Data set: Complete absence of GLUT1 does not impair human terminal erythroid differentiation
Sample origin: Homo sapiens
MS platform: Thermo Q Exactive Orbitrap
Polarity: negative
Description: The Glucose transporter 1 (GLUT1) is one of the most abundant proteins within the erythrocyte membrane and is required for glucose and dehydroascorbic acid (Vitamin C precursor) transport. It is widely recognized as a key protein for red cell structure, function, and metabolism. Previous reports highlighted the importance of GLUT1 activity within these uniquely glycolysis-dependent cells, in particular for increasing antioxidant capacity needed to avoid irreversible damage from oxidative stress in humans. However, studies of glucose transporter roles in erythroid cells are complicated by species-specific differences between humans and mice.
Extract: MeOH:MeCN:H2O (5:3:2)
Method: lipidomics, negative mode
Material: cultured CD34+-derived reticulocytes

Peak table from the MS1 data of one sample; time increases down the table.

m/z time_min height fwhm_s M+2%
225.110 0.71 8.3e5 4 -
241.085 0.71 2.1e5 4 8
255.079 0.74 2.4e5 5 35
309.171 0.79 1.1e6 5 2
192.066 0.88 2.8e5 9 -
339.181 0.96 3.1e5 5 -
217.086 0.98 9.0e5 4 -
180.859 0.98 2.8e5 32 -
293.176 1.00 2.4e7 4 2
236.105 1.00 8.1e6 4 1
221.154 1.00 5.2e6 4 1
220.146 1.00 1.1e6 4 -
375.179 1.00 7.8e5 4 4
391.153 1.00 2.7e5 4 -
393.101 1.00 2.3e5 4 -
197.154 1.00 2.2e5 4 -
329.152 1.00 2.2e5 4 35
277.181 1.01 5.1e5 5 -
134.893 1.02 9.2e5 22 -
306.076 1.05 3.3e5 8 5
136.890 1.05 3.3e5 23 -
237.091 1.06 6.6e6 8 4
319.094 1.06 2.6e5 8 -
195.138 1.09 2.6e5 4 -
239.129 1.09 2.3e5 4 -
318.980 1.14 3.3e5 3 -
407.280 1.16 6.5e5 3 5
673.187 1.18 1.6e6 3 9
157.122 1.19 5.6e6 4 -
263.165 1.23 3.4e5 4 -
293.176 1.30 4.2e5 3 -
249.149 1.31 1.3e6 3 -
223.134 1.32 3.1e6 3 1
195.138 1.32 2.7e5 3 -
311.187 1.36 2.2e5 3 -
190.099 1.37 2.1e5 3 -
247.170 1.38 3.2e5 3 -
259.137 1.38 2.8e5 3 4
275.165 1.38 2.5e5 3 -
223.028 1.41 9.6e6 3 10
224.027 1.41 1.2e6 3 7
240.058 1.41 5.6e5 3 7
248.080 1.41 2.8e5 9 -
239.059 1.42 4.4e6 3 10
368.977 1.43 6.7e5 2 -
317.179 1.43 4.0e5 2 -
412.967 1.43 2.2e5 2 -
445.187 1.43 2.0e5 2 -
201.025 1.47 1.2e6 121 -
265.181 1.48 2.4e6 3 -
247.170 1.50 4.3e6 4 -
205.159 1.50 4.2e6 3 -
275.165 1.50 3.1e6 4 74
377.106 1.50 8.6e5 3 -
146.965 1.50 7.5e5 90 -
435.169 1.50 6.9e5 3 -
276.705 1.50 4.3e5 5 -
378.132 1.50 4.0e5 3 -
672.305 1.50 3.9e5 3 -
232.183 1.50 3.7e5 3 -
309.171 1.50 2.5e5 7 -
277.180 1.52 1.2e9 3 2
577.351 1.52 6.1e6 3 -
213.572 1.52 4.6e6 3 -
359.184 1.52 4.1e6 5 -
231.175 1.52 3.9e6 4 -
233.191 1.52 2.1e6 3 -
293.176 1.52 2.1e6 4 -
299.162 1.52 1.9e6 4 -
362.158 1.52 1.6e6 3 -
278.168 1.52 1.4e6 5 -
315.136 1.52 1.4e6 4 -
158.974 1.52 1.3e6 5 -
454.140 1.52 1.0e6 4 -
211.556 1.52 8.6e5 3 -
419.193 1.52 7.7e5 4 -
291.160 1.52 7.6e5 4 -
453.143 1.52 6.4e5 5 -
375.158 1.52 5.5e5 4 -
175.112 1.52 3.9e5 3 -
221.118 1.52 3.7e5 3 -
211.133 1.52 3.2e5 5 -
599.331 1.52 2.4e5 3 -
161.913 1.52 2.2e5 5 -
143.107 1.54 3.9e5 12 -
203.022 1.55 2.0e5 114 -
217.003 1.56 1.4e6 128 -
209.154 1.59 3.5e6 3 1
249.149 1.59 7.5e5 2 -
171.138 1.60 3.8e6 3 1
291.197 1.61 3.1e5 3 -
275.166 1.64 3.0e5 3 -
289.181 1.66 4.2e5 2 -
473.218 1.68 8.9e5 3 -
263.165 1.68 3.6e5 3 -
313.181 1.68 2.4e5 3 -
395.244 1.71 8.5e7 3 4
235.973 1.71 1.7e6 112 -
351.120 1.71 7.9e5 6 2
477.248 1.71 6.3e5 3 -
339.120 1.71 6.1e5 5 3
458.239 1.71 7.2e6 3 4
431.220 1.71 2.4e6 3 32
393.228 1.71 1.7e6 3 -
391.286 1.71 7.8e5 3 4
479.276 1.71 7.6e5 3 -
143.107 1.71 3.6e5 70 -
525.249 1.71 3.4e5 6 -
275.166 1.74 3.1e5 3 -
351.218 1.76 4.7e5 2 -
293.176 1.77 5.3e5 3 -
271.228 1.80 3.1e5 14 -
265.148 1.84 6.1e6 3 4
297.153 1.88 5.7e6 3 4
185.154 1.88 9.2e5 3 -
295.228 1.91 4.1e5 3 -
313.079 1.94 6.9e5 2 -
297.047 1.94 4.2e5 2 -
269.212 1.95 4.9e5 18 -
309.174 1.96 1.3e6 2 -
422.328 1.97 3.4e5 3 -
233.155 1.98 6.7e5 3 -
353.200 2.01 1.0e6 3 4
311.169 2.02 1.7e7 3 4
301.181 2.02 2.4e5 2 -
397.226 2.02 5.3e5 3 -
619.289 2.02 2.0e5 4 9
376.226 2.03 3.2e6 8 2
544.268 2.03 3.2e5 2 -
495.381 2.03 2.7e5 2 -
441.253 2.03 2.7e5 3 -
291.200 2.04 2.4e5 4 -
531.273 2.08 5.3e5 4 -
507.273 2.08 3.9e5 2 6
199.170 2.10 5.6e6 2 1
329.161 2.10 6.7e5 2 6
273.135 2.10 5.4e5 2 -
365.233 2.10 3.1e5 2 -
293.179 2.12 2.1e6 2 4
561.251 2.12 2.8e5 3 8
271.228 2.14 4.1e5 3 -
198.904 2.14 3.0e5 23 -
325.184 2.15 1.7e7 3 4
243.899 2.15 1.3e6 26 -
158.974 2.15 7.9e5 8 -
244.897 2.15 5.7e5 23 4
245.895 2.15 5.3e5 26 -
217.878 2.15 2.1e5 21 -
533.289 2.17 3.9e5 4 5
666.060 2.18 3.6e6 3 13
158.974 2.19 7.2e5 2 -
378.241 2.20 7.3e6 7 2
279.233 2.20 6.4e5 2 -
337.206 2.21 5.7e5 3 -
450.263 2.21 2.3e5 3 -
158.974 2.22 7.1e5 2 -
621.305 2.22 4.2e5 3 8
602.348 2.22 3.0e5 3 -
225.186 2.22 2.5e5 5 -
165.040 2.23 5.3e5 3 -
557.289 2.23 3.7e5 4 -
149.008 2.23 3.2e5 3 -
450.359 2.23 2.1e5 4 -
539.338 2.24 5.5e5 3 -
509.288 2.24 4.7e5 5 5
524.278 2.24 2.1e5 4 -
638.332 2.24 2.1e5 3 -
500.278 2.25 2.9e6 4 5
158.974 2.25 8.0e5 3 -
297.244 2.25 6.8e5 10 2
381.232 2.25 3.7e5 3 -
339.200 2.27 1.1e7 3 4
578.346 2.27 1.5e6 3 6
425.258 2.27 2.4e5 3 -
213.185 2.28 9.6e5 6 -
417.211 2.28 2.7e5 5 -
528.273 2.30 3.7e5 3 -
433.238 2.30 2.9e5 3 -
458.349 2.30 2.2e5 2 -
205.159 2.31 6.3e6 2 1
599.359 2.31 2.8e6 2 8
662.355 2.31 1.4e6 2 10
380.257 2.31 9.4e5 9 3
526.294 2.31 3.5e5 6 -
683.392 2.31 2.8e5 2 10
158.974 2.32 8.0e5 4 -
347.259 2.32 4.5e5 2 -
460.344 2.34 3.8e5 2 -
321.211 2.36 3.3e5 3 -
464.278 2.36 8.2e5 2 -
444.406 2.36 4.7e5 3 -
559.304 2.36 3.8e5 5 -
604.363 2.36 2.7e5 3 -
554.346 2.37 1.3e7 2 6
480.310 2.37 1.2e6 2 -
281.249 2.37 6.6e5 4 -
684.410 2.37 3.8e5 2 -
750.408 2.38 2.4e5 4 -
239.201 2.38 2.4e5 4 -
652.384 2.38 2.2e5 4 -
599.320 2.40 8.6e6 3 7
524.299 2.40 3.7e6 4 -
299.202 2.40 2.1e6 3 -
654.363 2.40 8.4e5 3 -
299.259 2.40 4.6e5 4 -
640.347 2.40 2.5e5 3 -
473.283 2.41 7.1e6 3 5
452.278 2.41 3.5e6 3 4
158.974 2.41 9.6e5 5 -
622.336 2.41 8.3e5 3 -
582.342 2.41 5.0e5 3 -
502.294 2.41 3.1e5 5 -
538.315 2.41 2.0e5 3 -
550.315 2.42 4.7e5 3 -
393.301 2.42 3.7e5 3 -
227.201 2.43 7.9e6 3 1
580.362 2.43 2.8e6 3 6
736.421 2.43 2.7e5 2 14
506.325 2.43 2.2e5 3 -
528.310 2.44 1.2e6 4 5
610.373 2.44 2.0e5 3 -
277.217 2.44 2.0e5 4 -
407.317 2.45 4.5e5 2 -
478.294 2.46 9.2e5 5 4
538.352 2.46 2.7e5 4 -
441.196 2.47 7.2e5 3 10
522.202 2.47 5.9e5 3 -
740.473 2.47 5.8e5 3 10
540.368 2.47 5.1e5 3 -
734.413 2.47 4.7e5 3 -
313.218 2.47 3.5e5 5 -
671.417 2.47 3.0e5 6 -
568.362 2.49 9.0e5 4 7
395.244 2.49 6.7e5 3 -
327.233 2.51 5.0e5 3 -
489.278 2.51 2.3e5 2 -
436.283 2.51 1.1e6 2 -
438.300 2.51 3.2e5 2 -
253.217 2.52 2.2e6 4 1
566.383 2.52 4.4e5 3 5
698.476 2.54 4.6e5 3 13
635.480 2.54 4.2e5 3 -
708.446 2.54 4.1e5 3 9
692.451 2.55 4.2e5 3 10
294.135 2.55 3.6e5 3 -
284.268 2.55 3.3e5 3 -
385.307 2.55 3.1e5 2 -
486.380 2.55 2.2e5 3 -
303.233 2.55 4.8e6 3 2
462.299 2.55 1.3e6 3 -
421.296 2.55 2.7e5 3 -
464.316 2.55 2.4e5 3 -
241.217 2.57 3.8e6 3 1
279.233 2.58 9.6e6 4 2
727.443 2.58 6.0e5 3 -
561.380 2.58 4.1e5 2 -
491.317 2.58 2.1e5 3 -
653.406 2.59 1.6e6 4 -
559.346 2.59 1.0e6 2 -
640.353 2.59 9.6e5 2 -
530.325 2.59 8.6e5 5 -
577.357 2.59 8.1e5 3 -
341.270 2.59 3.1e5 4 -
661.389 2.59 2.5e5 2 -
582.378 2.61 3.3e7 3 6
866.577 2.61 3.0e6 3 15
508.340 2.61 2.7e6 3 -
585.352 2.61 5.0e5 3 -
664.381 2.61 3.7e5 3 -
568.362 2.61 3.3e5 3 -
437.327 2.61 2.7e5 3 -
655.422 2.62 3.7e7 3 11
718.417 2.62 1.0e7 3 11
739.454 2.62 2.5e6 3 12
691.398 2.62 2.0e6 3 30
815.405 2.62 7.1e5 2 -
610.373 2.62 6.3e5 2 -
715.443 2.62 4.7e5 2 -
677.403 2.62 2.9e5 2 -
701.428 2.62 2.3e5 2 -
480.310 2.63 3.4e6 3 5
507.348 2.63 3.2e6 3 23
158.974 2.63 1.5e6 13 -
329.249 2.63 7.5e5 3 -
578.346 2.63 5.2e5 2 -
306.135 2.63 4.9e5 3 -
301.217 2.63 4.6e5 4 -
695.312 2.63 3.5e5 2 -
341.197 2.63 2.8e5 3 -
434.318 2.63 2.4e5 2 -
267.233 2.64 1.2e6 4 -
864.561 2.64 2.3e5 5 -
481.332 2.66 8.1e5 3 -
892.592 2.66 3.9e5 8 -
250.145 2.66 2.8e5 4 -
768.504 2.66 2.4e5 3 -
239.023 2.66 2.3e5 2 -
305.249 2.67 1.3e6 4 2
850.581 2.67 2.4e5 4 -
880.593 2.67 2.3e5 4 25
846.550 2.68 3.7e5 7 -
429.108 2.68 3.4e5 3 -
255.233 2.69 2.7e8 3 1
337.236 2.69 3.7e6 3 2
158.974 2.69 1.8e6 11 -
533.455 2.69 1.5e6 3 -
511.473 2.69 1.2e6 3 -
389.291 2.69 1.1e6 3 -
270.168 2.69 7.4e5 3 -
585.509 2.69 5.9e5 3 -
585.529 2.69 5.5e5 3 -
340.210 2.69 5.3e5 3 -
256.222 2.69 3.5e5 3 -
353.210 2.69 3.2e5 3 -
244.897 2.69 3.1e5 19 -
323.221 2.69 2.6e5 3 -
432.192 2.69 2.4e5 3 -
431.195 2.69 2.3e5 3 -
568.399 2.70 5.9e5 3 -
255.659 2.70 4.1e5 4 -
596.394 2.70 2.6e5 5 -
550.282 2.70 2.4e5 3 -
591.390 2.70 2.3e5 3 -
355.286 2.70 2.1e5 5 -
465.304 2.71 1.4e7 3 4
736.478 2.72 2.4e5 4 -
464.315 2.73 5.9e6 2 72
466.330 2.73 6.2e5 2 -
936.619 2.73 3.8e5 6 -
505.336 2.73 2.2e5 2 -
281.249 2.74 1.9e7 3 2
363.252 2.74 2.3e5 3 -
331.264 2.75 1.4e6 4 -
479.320 2.75 4.6e5 3 -
455.266 2.76 9.9e5 3 -
437.255 2.76 4.9e5 2 -
199.115 2.76 4.3e5 3 -
711.448 2.76 4.3e5 2 13
894.608 2.77 3.4e6 3 16
479.374 2.77 7.5e5 3 5
413.339 2.77 3.3e5 2 -
205.159 2.77 2.5e5 3 -
399.097 2.78 2.0e5 2 -
652.420 2.79 3.5e5 3 -
576.367 2.79 5.8e5 2 -
269.249 2.80 5.0e6 3 2
369.301 2.80 4.2e5 4 -
307.264 2.81 3.2e5 4 -
242.176 2.81 2.4e5 3 -
848.567 2.82 1.6e6 4 16
493.336 2.82 3.5e5 3 -
874.582 2.84 7.6e5 5 -
313.079 2.84 2.5e5 3 -
381.229 2.84 3.3e6 2 6
441.250 2.84 1.2e6 2 5
846.551 2.84 3.7e5 5 -
699.391 2.84 2.4e5 2 -
158.974 2.88 2.1e6 5 3
146.965 2.88 7.5e5 16 -
417.322 2.89 2.0e6 3 4
333.280 2.89 1.5e6 3 -
859.537 2.89 6.7e5 2 -
922.533 2.89 4.2e5 2 -
641.573 2.90 5.8e5 2 -
680.451 2.90 5.5e5 3 8
590.383 2.90 5.1e5 3 -
648.306 2.90 3.6e5 3 -
273.135 2.90 3.2e5 3 -
862.582 2.90 2.7e5 8 18
159.975 2.90 2.5e5 38 -
493.263 2.90 2.3e5 3 -
283.264 2.91 2.1e8 3 2
365.267 2.91 3.3e6 3 2
243.899 2.91 1.6e6 24 -
567.536 2.91 1.5e6 3 -
589.518 2.91 1.4e6 3 -
613.560 2.91 9.6e5 3 11
201.927 2.91 8.7e5 3 -
368.242 2.91 7.7e5 3 -
283.762 2.91 7.0e5 3 -
245.895 2.91 6.1e5 24 -
383.317 2.91 2.6e5 5 -
381.241 2.91 2.4e5 3 -
661.439 2.91 2.0e5 3 -
282.764 2.92 3.4e5 3 -
158.974 2.93 1.7e6 2 -
826.525 2.93 3.8e5 7 -
918.608 2.93 2.5e5 14 -
309.280 2.95 4.9e5 3 -
876.598 2.96 3.7e6 5 16
187.097 2.97 1.1e6 2 -
251.059 2.97 2.2e5 5 -
802.560 2.97 2.1e5 6 16
655.422 2.98 1.0e6 3 10
994.590 2.98 6.3e5 3 23
571.437 2.98 5.0e5 3 -
165.040 2.98 4.1e5 3 -
694.467 2.98 3.7e5 3 -
511.274 2.98 3.4e5 3 14
931.595 2.98 3.2e5 3 21
